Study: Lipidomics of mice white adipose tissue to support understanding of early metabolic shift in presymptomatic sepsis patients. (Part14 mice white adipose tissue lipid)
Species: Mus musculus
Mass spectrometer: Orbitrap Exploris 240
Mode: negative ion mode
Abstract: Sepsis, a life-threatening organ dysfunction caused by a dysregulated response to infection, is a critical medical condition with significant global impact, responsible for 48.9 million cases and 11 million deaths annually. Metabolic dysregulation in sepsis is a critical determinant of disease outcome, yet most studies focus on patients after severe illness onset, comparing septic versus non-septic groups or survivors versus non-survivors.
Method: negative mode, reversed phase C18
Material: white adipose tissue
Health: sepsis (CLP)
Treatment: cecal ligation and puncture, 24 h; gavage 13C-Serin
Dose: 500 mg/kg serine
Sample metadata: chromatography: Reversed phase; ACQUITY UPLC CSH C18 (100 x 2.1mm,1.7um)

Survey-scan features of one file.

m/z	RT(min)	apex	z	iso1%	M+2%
506.051	4.06	2.0e5	-	-	-
458.128	4.06	1.9e5	-	-	-
821.116	4.06	1.8e5	3	107	-
740.403	4.06	1.8e5	1	55	68
542.179	4.06	1.8e5	1	54	-
604.150	4.06	1.7e5	1	24	-
248.900	4.06	1.6e5	-	-	-
417.243	4.06	1.6e5	-	-	-
610.167	4.06	1.5e5	-	-	-
428.187	4.06	1.4e5	1	43	-
822.117	4.06	1.1e5	3	87	-
921.771	4.06	1.1e5	-	-	-
310.871	4.06	1.1e5	-	-	-
419.128	4.06	1.1e5	-	-	-
464.163	4.07	6.2e5	1	23	27
283.264	4.07	4.6e5	1	18	-
412.192	4.07	3.5e5	1	30	-
685.151	4.07	2.9e5	1	52	44
442.110	4.07	2.3e5	1	29	-
488.244	4.07	1.8e5	-	-	-
452.139	4.07	1.2e5	-	-	-
721.127	4.07	1.2e5	1	66	81
507.052	4.07	1.2e5	-	-	-
205.988	4.07	1.0e5	-	-	-
823.115	4.07	1.0e5	-	-	-
491.359	4.08	1.6e5	-	-	-
748.147	4.08	1.1e5	-	-	-
817.502	4.09	1.4e5	1	56	-
731.159	4.10	2.0e5	1	75	65
445.085	4.11	1.8e5	1	33	23
461.116	4.12	2.0e5	-	-	-
637.183	4.12	1.5e5	1	28	-
468.126	4.12	1.2e5	-	-	-
490.179	4.13	7.8e5	1	27	27
494.202	4.13	7.3e5	1	24	64
309.280	4.13	6.7e5	1	22	-
421.226	4.13	6.7e5	1	24	-
500.207	4.13	6.4e5	1	28	-
530.132	4.13	6.1e5	1	31	70
474.115	4.13	5.9e5	1	23	11
339.200	4.13	5.1e5	1	27	-
471.254	4.13	5.0e5	1	23	-
431.032	4.13	4.9e5	1	37	27
438.208	4.13	4.8e5	1	28	-
215.868	4.13	4.8e5	-	-	-
297.153	4.13	4.2e5	1	17	-
754.460	4.13	4.0e5	1	39	35
744.432	4.13	4.0e5	1	44	72
225.897	4.13	3.9e5	-	-	-
239.949	4.13	3.9e5	-	-	-
409.205	4.13	3.6e5	-	-	-
504.231	4.13	3.5e5	1	29	33
520.226	4.13	3.5e5	-	-	-
217.866	4.13	3.3e5	-	-	-
521.082	4.13	3.3e5	1	42	29
540.162	4.13	3.0e5	1	29	44
719.149	4.13	2.9e5	-	-	-
764.489	4.13	2.8e5	1	51	-
231.918	4.13	2.8e5	-	-	-
265.148	4.13	2.6e5	-	-	-
604.461	4.13	2.5e5	1	33	-
702.489	4.13	2.5e5	1	47	-
593.122	4.13	2.3e5	-	-	-
720.149	4.13	2.2e5	-	-	-
514.260	4.13	2.2e5	1	53	-
735.536	4.13	2.2e5	1	48	-
229.874	4.13	2.1e5	-	-	-
277.184	4.13	2.0e5	-	-	-
785.517	4.13	2.0e5	-	-	-
493.242	4.13	1.9e5	1	36	-
766.419	4.13	1.9e5	1	43	70
484.143	4.13	1.7e5	-	-	-
239.903	4.13	1.7e5	-	-	-
443.259	4.13	1.6e5	-	-	-
512.167	4.13	1.5e5	-	-	-
241.946	4.13	1.4e5	-	-	-
501.301	4.13	1.4e5	-	-	-
705.170	4.13	1.4e5	-	-	-
309.174	4.13	1.3e5	-	-	-
776.448	4.13	1.3e5	1	47	27
569.197	4.13	1.2e5	-	-	-
299.043	4.13	1.2e5	-	-	-
377.273	4.13	1.2e5	-	-	-
530.254	4.13	1.2e5	-	-	-
630.166	4.13	1.2e5	-	-	-
478.155	4.13	1.2e5	-	-	-
227.894	4.13	1.2e5	-	-	-
485.329	4.13	1.1e5	-	-	-
313.078	4.15	6.8e5	1	25	12
521.236	4.15	4.3e5	1	21	-
721.147	4.15	2.6e5	1	49	39
428.179	4.15	2.3e5	1	34	40
410.212	4.15	2.2e5	-	-	-
298.047	4.15	1.8e5	-	-	-
568.195	4.15	1.8e5	-	-	-
225.025	4.15	1.7e5	-	-	-
371.066	4.15	1.7e5	1	32	-
343.995	4.15	1.7e5	-	-	-
293.179	4.15	1.5e5	-	-	-
594.123	4.15	1.5e5	-	-	-
454.202	4.15	1.4e5	-	-	-
636.182	4.15	1.4e5	-	-	-
291.200	4.15	1.3e5	-	-	-
221.025	4.16	3.4e5	-	-	-
546.174	4.16	2.4e5	1	25	95
224.027	4.16	2.4e5	-	-	-
655.068	4.16	1.9e5	-	-	-
731.177	4.16	1.4e5	1	42	-
669.119	4.16	1.4e5	1	60	36
745.118	4.17	6.0e5	1	70	55
656.067	4.17	1.5e5	1	61	-
519.103	4.18	3.8e5	1	52	29
768.109	4.19	2.2e5	1	69	49
803.104	4.19	2.0e5	-	-	-
667.194	4.19	1.0e5	-	-	-
739.156	4.20	7.9e5	1	61	41
758.080	4.20	7.3e5	1	59	62
748.052	4.20	6.9e5	1	57	99
299.002	4.21	1.6e5	-	-	-
738.021	4.21	1.2e5	1	55	105
744.048	4.22	1.4e5	1	73	105
725.120	4.22	1.2e5	1	57	42
736.016	4.23	1.0e5	1	47	-
416.074	4.24	1.4e5	-	-	-
614.200	4.25	1.2e5	1	31	91
818.066	4.28	4.4e5	1	66	77
799.141	4.28	3.8e5	1	61	42
808.037	4.28	3.5e5	1	67	103
828.095	4.28	1.3e5	1	68	-
261.892	4.31	2.1e5	-	-	-
834.005	4.32	1.3e5	1	65	88
418.071	4.32	1.2e5	1	25	-
255.822	4.36	1.6e5	-	-	-
204.974	4.36	1.1e5	-	-	-
219.845	4.37	6.4e5	-	-	-
221.842	4.37	4.6e5	-	-	-
877.142	4.37	1.8e5	1	55	31
263.889	4.37	1.4e5	-	-	-
930.060	4.37	1.3e5	1	66	55
798.127	4.37	1.1e5	-	-	-
918.004	4.38	5.9e5	1	54	28
924.037	4.38	5.6e5	1	79	102
934.066	4.38	1.5e5	1	75	47
504.135	4.38	1.1e5	1	35	-
494.106	4.38	1.1e5	-	-	-
223.839	4.38	1.0e5	-	-	-
905.113	4.39	5.7e5	1	71	62
938.090	4.39	1.7e5	1	58	78
789.144	4.39	1.5e5	1	71	61
903.980	4.40	2.8e5	1	77	-
257.819	4.40	1.6e5	-	-	-
917.007	4.41	7.7e5	-	-	-
905.978	4.42	4.4e5	1	59	60
803.105	4.42	2.9e5	1	75	70
256.955	4.43	3.3e5	-	-	-
850.037	4.44	7.4e5	1	72	89
860.066	4.44	5.1e5	1	75	60
831.113	4.44	4.9e5	1	78	55
818.066	4.44	3.8e5	1	66	83
875.142	4.44	3.6e5	1	72	-
808.037	4.44	3.2e5	-	-	-
799.143	4.44	2.8e5	-	-	-
797.126	4.44	1.9e5	-	-	-
888.012	4.44	1.8e5	1	57	45
828.096	4.44	1.6e5	1	62	57
886.013	4.44	1.3e5	1	89	-
824.144	4.44	1.0e5	1	68	59
786.998	4.45	1.9e5	1	64	66
769.148	4.45	1.5e5	1	61	50
718.995	4.45	1.0e5	-	-	-
784.049	4.47	7.0e5	1	61	59
727.101	4.47	6.8e5	1	56	45
780.045	4.47	3.7e5	1	59	59
824.004	4.47	3.2e5	1	63	82
761.996	4.47	2.7e5	1	52	-
813.975	4.47	2.4e5	1	52	102
798.098	4.47	2.3e5	1	50	47
778.048	4.47	2.0e5	-	-	-
769.501	4.47	2.0e5	1	41	-
772.025	4.47	1.5e5	1	60	-
834.032	4.47	1.3e5	1	67	51
720.992	4.47	1.3e5	1	37	-
746.026	4.47	1.1e5	1	51	82
683.135	4.47	1.0e5	1	69	-
202.079	4.48	7.9e5	1	13	-
788.074	4.48	6.0e5	1	79	87
714.054	4.48	2.3e5	1	48	68
203.087	4.48	2.3e5	-	-	-
593.122	4.48	2.2e5	1	49	43
639.127	4.48	1.9e5	1	57	49
779.048	4.48	1.7e5	-	-	-
704.026	4.49	2.6e5	1	56	86
695.130	4.49	2.6e5	1	64	42
953.122	4.49	1.3e5	-	-	-
708.021	4.49	9.9e4	1	33	-
584.168	4.51	4.4e5	1	33	102
594.197	4.51	3.8e5	1	38	66
588.162	4.51	1.3e5	1	33	-
604.226	4.51	1.2e5	1	43	29
458.121	4.52	1.2e5	1	31	98
346.177	4.53	3.7e5	1	19	-
303.939	4.60	1.7e5	1	9	-
341.049	4.62	2.1e5	-	-	-
207.837	4.63	5.6e5	-	-	-
209.834	4.63	2.1e5	-	-	-
205.840	4.64	5.4e5	-	-	-
305.936	4.64	9.8e4	-	-	-
848.058	4.65	1.6e5	1	75	86
858.087	4.66	1.7e5	1	73	60
458.121	4.69	3.0e5	1	21	93
462.115	4.69	1.0e5	-	-	-
704.026	4.73	1.6e5	-	-	-
695.129	4.73	1.6e5	1	70	-
706.023	4.73	1.3e5	-	-	-
232.764	4.73	1.1e5	-	-	-
905.061	4.75	5.4e5	-	-	-
889.049	4.75	4.5e5	-	-	-
880.060	4.75	4.4e5	-	-	-
917.168	4.75	2.6e5	1	67	54
916.091	4.75	1.8e5	-	-	-
927.067	4.75	1.5e5	-	-	-
489.829	4.75	1.4e5	-	-	-
929.064	4.75	1.3e5	-	-	-
942.068	4.76	5.6e5	-	-	-
906.111	4.76	4.7e5	1	48	-
890.092	4.76	3.5e5	1	87	-
908.060	4.76	2.9e5	-	-	-
970.100	4.76	2.6e5	1	86	47
942.147	4.76	1.9e5	1	72	-
878.157	4.78	7.7e5	1	35	-
203.074	4.78	2.5e5	-	-	-
849.085	4.78	2.4e5	-	-	-
924.143	4.78	2.3e5	-	-	-
847.161	4.78	2.2e5	-	-	-
963.070	4.78	1.9e5	-	-	-
916.191	4.78	1.7e5	-	-	-
845.164	4.78	1.6e5	-	-	-
891.170	4.78	1.5e5	-	-	-
227.496	4.78	1.2e5	-	-	-
297.047	4.79	6.0e5	1	22	-
906.062	4.79	4.2e5	-	-	-
952.095	4.79	3.6e5	1	87	68
888.116	4.79	3.4e5	-	-	-
828.196	4.79	3.4e5	-	-	-
886.115	4.79	2.9e5	-	-	-
887.115	4.79	2.8e5	-	-	-
838.173	4.79	2.2e5	1	70	58
960.072	4.79	2.2e5	1	76	-
915.089	4.79	2.0e5	-	-	-
890.173	4.79	1.6e5	-	-	-
783.188	4.79	1.6e5	1	80	-
227.492	4.79	1.5e5	-	-	-
931.074	4.79	1.4e5	-	-	-
917.085	4.79	1.3e5	-	-	-
944.066	4.80	5.4e5	1	54	49
871.184	4.80	4.3e5	1	79	-
900.119	4.80	2.7e5	1	59	-
941.146	4.80	2.7e5	-	-	-
881.061	4.80	2.6e5	-	-	-
857.115	4.80	2.5e5	-	-	-
909.062	4.80	2.3e5	1	55	79
201.071	4.80	2.3e5	-	-	-
848.161	4.80	1.9e5	-	-	-
918.084	4.80	1.5e5	-	-	-
847.086	4.81	2.8e5	1	76	-
837.174	4.81	2.5e5	-	-	-
859.113	4.81	1.9e5	-	-	-
915.190	4.81	1.8e5	-	-	-
925.141	4.81	1.7e5	-	-	-
846.166	4.81	1.5e5	-	-	-
937.092	4.81	1.3e5	-	-	-
894.026	4.81	1.1e5	-	-	-
943.068	4.82	4.5e5	-	-	-
923.141	4.82	2.6e5	-	-	-
962.069	4.82	2.3e5	-	-	-
576.864	4.82	1.4e5	-	-	-
638.833	4.82	1.2e5	-	-	-
919.032	4.83	5.2e5	-	-	-
918.170	4.83	2.0e5	-	-	-
928.064	4.83	1.5e5	-	-	-
984.114	4.83	1.0e5	-	-	-
922.027	4.84	6.7e5	1	54	-
907.060	4.84	4.4e5	-	-	-
926.066	4.84	1.2e5	-	-	-
695.129	4.88	1.8e5	1	55	32
714.055	4.88	1.5e5	1	48	54
704.026	4.90	1.9e5	1	44	99
974.019	4.94	1.1e5	1	76	73
934.066	4.95	3.0e5	1	75	62
857.131	4.95	2.9e5	1	60	59
938.090	4.95	2.8e5	1	78	94
930.061	4.95	1.7e5	1	80	58
912.016	4.95	1.3e5	1	85	-
818.066	4.95	1.3e5	1	73	76
806.136	4.95	1.3e5	-	-	-
948.118	4.95	1.2e5	1	82	59
937.015	4.95	1.0e5	1	47	86
869.010	4.95	9.8e4	1	86	109
903.980	4.96	5.8e5	1	63	-
779.116	4.96	2.6e5	1	70	85
877.114	4.96	2.4e5	1	65	75
807.135	4.96	1.2e5	1	60	32
922.036	4.97	1.1e5	-	-	-
239.903	4.98	1.0e5	-	-	-
232.764	5.13	9.8e4	-	-	-
256.955	5.16	3.8e5	-	-	-
788.073	5.17	2.1e5	1	58	73
780.042	5.17	1.0e5	1	57	81
695.994	5.18	5.4e5	1	49	51
718.046	5.18	4.5e5	1	33	13
693.997	5.18	4.3e5	1	58	-
667.135	5.18	4.1e5	1	51	41
764.036	5.18	2.4e5	1	66	72
712.058	5.18	1.9e5	1	45	-
563.129	5.18	1.7e5	1	38	32
702.030	5.18	1.7e5	1	54	-
720.078	5.18	1.5e5	1	64	60
756.005	5.18	1.5e5	1	44	50
754.008	5.18	1.3e5	1	50	-
728.107	5.19	5.9e5	1	52	58
738.135	5.19	2.2e5	1	76	45
727.033	5.19	1.2e5	1	53	66
242.898	5.19	1.0e5	-	-	-
789.144	5.21	2.3e5	1	78	77
916.006	5.21	1.3e5	1	73	41
914.009	5.21	1.2e5	-	-	-
671.099	5.21	1.2e5	1	54	44
210.950	5.22	4.0e5	-	-	-
544.173	5.24	2.0e5	1	32	85
829.115	5.28	1.0e5	1	48	-
838.011	5.29	2.5e5	1	63	104
504.135	5.29	1.3e5	-	-	-
829.981	5.29	1.2e5	1	57	62
755.115	5.29	1.0e5	-	-	-
203.087	5.32	2.6e5	-	-	-
203.074	5.32	1.0e5	-	-	-
905.978	5.32	9.9e4	1	75	81
876.038	5.33	4.2e5	1	57	-
789.144	5.33	3.4e5	1	79	63
895.082	5.33	2.5e5	1	58	-
831.113	5.33	2.4e5	1	61	-
901.038	5.33	2.2e5	1	52	45
833.034	5.33	2.1e5	1	69	74
891.009	5.33	2.0e5	1	56	87
816.141	5.33	1.9e5	1	68	-
824.544	5.33	1.9e5	1	73	-
867.008	5.33	1.8e5	-	-	-
866.008	5.33	1.8e5	-	-	-
902.113	5.33	1.7e5	1	87	73
802.122	5.33	1.4e5	-	-	-
946.020	5.33	1.1e5	1	61	72
928.015	5.33	1.1e5	1	60	109
352.853	5.33	1.1e5	-	-	-
938.043	5.33	1.0e5	-	-	-
653.088	5.33	9.8e4	-	-	-
905.050	5.33	9.8e4	-	-	-
810.035	5.33	9.8e4	-	-	-
207.837	5.34	6.6e5	-	-	-
783.112	5.34	6.3e5	1	40	21
815.140	5.34	1.8e5	-	-	-
489.829	5.35	1.3e5	-	-	-
209.834	5.36	2.5e5	-	-	-
745.550	5.37	4.9e5	1	48	-
771.518	5.38	2.2e5	1	38	-
898.559	5.43	1.3e5	1	64	31
814.040	5.44	5.9e5	1	55	51
812.041	5.44	4.8e5	1	54	-
1020.018	5.44	1.2e5	1	66	47
874.051	5.44	1.0e5	-	-	-
842.127	5.45	4.1e5	1	67	45
472.137	5.45	3.4e5	1	25	95
1007.148	5.45	3.3e5	1	93	82
1028.049	5.45	2.3e5	1	83	107
785.180	5.45	1.4e5	1	75	63
1011.130	5.45	1.3e5	1	54	20
729.177	5.45	1.1e5	-	-	-
1018.020	5.45	1.0e5	1	76	-
1088.368	5.45	1.0e5	1	63	82
803.105	5.46	3.2e5	-	-	-
804.106	5.46	2.6e5	-	-	-
805.104	5.46	2.2e5	1	50	20
956.151	5.46	2.2e5	1	68	79
929.132	5.46	1.9e5	1	80	91
820.072	5.46	1.4e5	-	-	-
846.155	5.46	1.3e5	1	71	102
845.076	5.46	1.2e5	1	55	84
882.054	5.46	1.1e5	1	76	-
1038.077	5.46	1.1e5	1	98	88
741.213	5.46	1.0e5	1	48	40
221.889	5.47	1.7e5	-	-	-
884.050	5.47	1.5e5	-	-	-
297.047	5.47	1.2e5	-	-	-
498.153	5.49	2.2e5	1	23	86
219.892	5.49	2.0e5	-	-	-
219.845	5.51	7.0e5	-	-	-
223.840	5.54	1.0e5	-	-	-
832.513	5.55	1.5e5	1	57	19
221.842	5.56	4.8e5	-	-	-
789.144	5.56	1.1e5	-	-	-
857.132	5.57	4.4e5	1	86	-
